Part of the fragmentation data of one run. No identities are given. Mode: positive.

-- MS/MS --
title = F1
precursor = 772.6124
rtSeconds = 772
| m/z | RA [%] |
| --- | --- |
| 146.9817 | 9 |
| 160.1539 | 6 |
| 163.0203 | 6 |
| 184.0732 | 100 |
| 185.0771 | 15 |
| 186.0779 | 11 |
| 339.2856 | 6 |
| 341.3060 | 10 |
| 367.1864 | 6 |
| 478.3353 | 6 |
| 577.5916 | 6 |
| 587.5060 | 6 |
| 590.4378 | 6 |
| 629.5457 | 8 |
| 630.5397 | 7 |
| 631.5650 | 7 |
| 711.5252 | 6 |
| 770.6078 | 8 |

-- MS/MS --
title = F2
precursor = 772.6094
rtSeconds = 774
| m/z | RA [%] |
| --- | --- |
| 184.0726 | 100 |
| 185.0797 | 12 |
| 186.0748 | 7 |
| 204.0860 | 7 |
| 264.2701 | 12 |
| 273.8847 | 7 |
| 275.2764 | 7 |
| 422.0400 | 7 |
| 441.7596 | 7 |
| 456.9596 | 6 |
| 539.3043 | 7 |
| 586.5225 | 8 |
| 629.5563 | 7 |
| 631.5616 | 7 |
| 672.5507 | 8 |
| 711.5256 | 7 |
| 770.5665 | 10 |
| 772.6055 | 18 |

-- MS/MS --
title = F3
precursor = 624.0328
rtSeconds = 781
| m/z | RA [%] |
| --- | --- |
| 393.9681 | 3 |
| 413.9768 | 3 |
| 455.9861 | 5 |
| 475.9940 | 3 |
| 477.9892 | 8 |
| 540.0029 | 13 |
| 541.0054 | 4 |
| 558.0153 | 4 |
| 622.0294 | 100 |
| 624.0356 | 4 |

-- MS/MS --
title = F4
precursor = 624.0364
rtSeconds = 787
| m/z | RA [%] |
| --- | --- |
| 331.9533 | 3 |
| 351.9607 | 3 |
| 393.9713 | 3 |
| 413.9771 | 3 |
| 455.9870 | 4 |
| 475.9926 | 4 |
| 477.9894 | 7 |
| 540.0087 | 16 |
| 541.0043 | 2 |
| 558.0167 | 5 |
| 622.0297 | 100 |
| 624.0352 | 2 |

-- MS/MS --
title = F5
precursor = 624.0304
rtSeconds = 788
| m/z | RA [%] |
| --- | --- |
| 351.9545 | 3 |
| 393.9724 | 4 |
| 413.9788 | 2 |
| 415.9677 | 3 |
| 455.9872 | 3 |
| 475.9936 | 2 |
| 477.9876 | 8 |
| 540.0047 | 13 |
| 541.0098 | 3 |
| 558.0154 | 5 |
| 622.0294 | 100 |
| 624.0374 | 3 |

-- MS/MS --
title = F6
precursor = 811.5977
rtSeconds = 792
| m/z | RA [%] |
| --- | --- |
| 124.9969 | 9 |
| 146.9795 | 14 |
| 184.0726 | 100 |
| 185.0725 | 12 |
| 187.0870 | 5 |
| 208.2100 | 5 |
| 219.2098 | 5 |
| 478.3269 | 6 |
| 625.5193 | 5 |
| 626.5071 | 7 |
| 627.5217 | 8 |
| 645.9547 | 5 |
| 749.5042 | 5 |
| 750.5253 | 9 |
| 752.5415 | 5 |
| 755.4719 | 9 |
| 808.5938 | 8 |
| 809.5801 | 5 |

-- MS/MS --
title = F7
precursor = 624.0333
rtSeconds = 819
| m/z | RA [%] |
| --- | --- |
| 331.9542 | 2 |
| 393.9685 | 4 |
| 413.9787 | 3 |
| 415.9657 | 3 |
| 455.9930 | 2 |
| 475.9943 | 4 |
| 477.9886 | 6 |
| 540.0041 | 14 |
| 541.0059 | 3 |
| 558.0213 | 3 |
| 622.0286 | 100 |
| 624.0309 | 4 |

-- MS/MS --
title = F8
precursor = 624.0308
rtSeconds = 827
| m/z | RA [%] |
| --- | --- |
| 331.9511 | 3 |
| 393.9695 | 3 |
| 455.9839 | 3 |
| 475.9983 | 4 |
| 477.9882 | 5 |
| 540.0030 | 15 |
| 541.0114 | 2 |
| 558.0154 | 5 |
| 622.0294 | 100 |
| 624.0272 | 4 |

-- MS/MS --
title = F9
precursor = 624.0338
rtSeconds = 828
| m/z | RA [%] |
| --- | --- |
| 351.9596 | 2 |
| 393.9713 | 4 |
| 415.9672 | 3 |
| 455.9883 | 3 |
| 475.9964 | 3 |
| 477.9846 | 6 |
| 540.0029 | 11 |
| 541.0084 | 2 |
| 558.0134 | 5 |
| 622.0283 | 100 |
| 624.0267 | 5 |

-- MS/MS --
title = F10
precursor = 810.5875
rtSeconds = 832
| m/z | RA [%] |
| --- | --- |
| 99.0787 | 5 |
| 104.1014 | 5 |
| 129.0574 | 5 |
| 146.9851 | 10 |
| 184.0726 | 100 |
| 185.0764 | 15 |
| 215.1506 | 5 |
| 298.1883 | 6 |
| 315.0929 | 5 |
| 321.9481 | 6 |
| 434.1296 | 5 |
| 460.2927 | 5 |
| 496.3278 | 7 |
| 627.5056 | 7 |
| 728.4756 | 6 |
| 749.5259 | 7 |
| 807.5743 | 9 |
| 810.5800 | 6 |

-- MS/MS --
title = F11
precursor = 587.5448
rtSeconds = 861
| m/z | RA [%] |
| --- | --- |
| 93.0671 | 6 |
| 115.9604 | 6 |
| 158.9617 | 6 |
| 185.9481 | 6 |
| 264.2641 | 5 |
| 267.0181 | 6 |
| 278.9140 | 6 |
| 307.9655 | 6 |
| 320.0581 | 7 |
| 345.9036 | 7 |
| 360.8717 | 5 |
| 448.9583 | 7 |
| 483.2272 | 6 |
| 519.2551 | 5 |
| 528.2872 | 6 |
| 568.4446 | 6 |
| 585.5300 | 6 |
| 587.5479 | 100 |

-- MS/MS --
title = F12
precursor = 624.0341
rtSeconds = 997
| m/z | RA [%] |
| --- | --- |
| 331.9527 | 2 |
| 393.9671 | 3 |
| 415.9709 | 2 |
| 455.9867 | 2 |
| 475.9947 | 3 |
| 477.9883 | 5 |
| 540.0057 | 13 |
| 558.0143 | 5 |
| 622.0286 | 100 |
| 624.0318 | 2 |

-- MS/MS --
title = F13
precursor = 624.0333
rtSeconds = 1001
| m/z | RA [%] |
| --- | --- |
| 393.9674 | 3 |
| 455.9884 | 3 |
| 475.9918 | 2 |
| 477.9853 | 7 |
| 540.0051 | 15 |
| 558.0140 | 3 |
| 622.0286 | 100 |
| 624.0344 | 3 |

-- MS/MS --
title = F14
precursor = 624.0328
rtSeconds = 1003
| m/z | RA [%] |
| --- | --- |
| 393.9705 | 3 |
| 415.9702 | 2 |
| 455.9861 | 3 |
| 475.9922 | 3 |
| 477.9887 | 6 |
| 540.0054 | 15 |
| 541.0079 | 2 |
| 558.0159 | 4 |
| 622.0294 | 100 |
| 624.0322 | 3 |

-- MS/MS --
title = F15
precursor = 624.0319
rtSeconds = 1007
| m/z | RA [%] |
| --- | --- |
| 393.9709 | 3 |
| 413.9756 | 3 |
| 415.9700 | 2 |
| 455.9857 | 4 |
| 475.9922 | 3 |
| 477.9873 | 5 |
| 540.0048 | 14 |
| 558.0172 | 5 |
| 622.0287 | 100 |
| 624.0279 | 3 |

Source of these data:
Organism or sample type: Mus musculus
Acquired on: maXis
Preparation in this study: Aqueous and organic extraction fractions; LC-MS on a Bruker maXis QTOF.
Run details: extract: aqueous
Study: Mouse dataset
